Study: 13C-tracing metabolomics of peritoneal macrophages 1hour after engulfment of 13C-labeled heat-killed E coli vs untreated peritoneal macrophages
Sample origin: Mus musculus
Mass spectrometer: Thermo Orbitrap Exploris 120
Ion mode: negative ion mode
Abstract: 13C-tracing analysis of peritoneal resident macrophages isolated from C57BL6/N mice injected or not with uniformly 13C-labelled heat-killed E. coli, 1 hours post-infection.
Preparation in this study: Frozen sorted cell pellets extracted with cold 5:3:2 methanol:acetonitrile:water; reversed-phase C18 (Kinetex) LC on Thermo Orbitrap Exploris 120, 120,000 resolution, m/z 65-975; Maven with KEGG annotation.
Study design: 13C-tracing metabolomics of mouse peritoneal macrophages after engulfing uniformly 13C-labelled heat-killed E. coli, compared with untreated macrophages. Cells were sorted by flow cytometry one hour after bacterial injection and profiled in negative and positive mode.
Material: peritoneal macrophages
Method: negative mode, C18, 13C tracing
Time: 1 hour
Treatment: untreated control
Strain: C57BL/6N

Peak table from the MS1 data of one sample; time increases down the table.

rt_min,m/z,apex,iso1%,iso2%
2.87,160.070,9.7e4,-,-
2.87,287.150,9.4e4,-,-
2.87,283.137,8.9e4,-,-
2.87,329.233,8.6e4,-,-
2.87,245.067,1.1e5,-,-
2.87,315.254,9.9e4,-,-
2.87,381.337,5.8e5,33,-
2.87,793.580,1.6e5,-,-
2.87,328.184,1.5e5,-,-
2.87,819.496,1.2e5,-,-
2.87,355.286,1.0e5,-,-
2.87,98.025,1.0e5,-,-
2.87,313.129,8.5e4,-,-
2.88,267.233,6.8e5,-,-
2.88,790.539,5.6e5,57,-
2.88,597.529,2.4e5,-,-
2.88,911.565,1.2e5,-,-
2.88,125.061,1.0e5,-,-
2.88,813.546,9.9e4,-,-
2.88,283.119,9.3e4,-,-
2.88,79.957,2.9e5,-,-
2.88,84.009,1.7e5,-,-
2.88,417.314,1.6e5,-,-
2.88,72.993,1.5e5,-,-
2.88,389.341,1.4e5,-,-
2.88,203.093,1.3e5,-,-
2.88,134.897,1.2e5,-,-
2.88,465.431,1.1e5,-,-
2.88,329.124,9.1e4,-,-
2.89,389.272,1.3e5,-,-
2.89,138.020,1.0e5,-,-
2.89,99.009,9.5e4,-,-
2.89,343.267,8.6e4,-,-
2.89,744.527,8.6e4,-,-
2.90,699.497,8.8e4,-,-
2.90,268.236,1.5e5,-,-
2.90,331.140,1.3e5,-,-
2.90,342.199,1.2e5,-,-
2.90,688.581,1.1e5,-,-
2.91,116.924,1.3e5,-,-
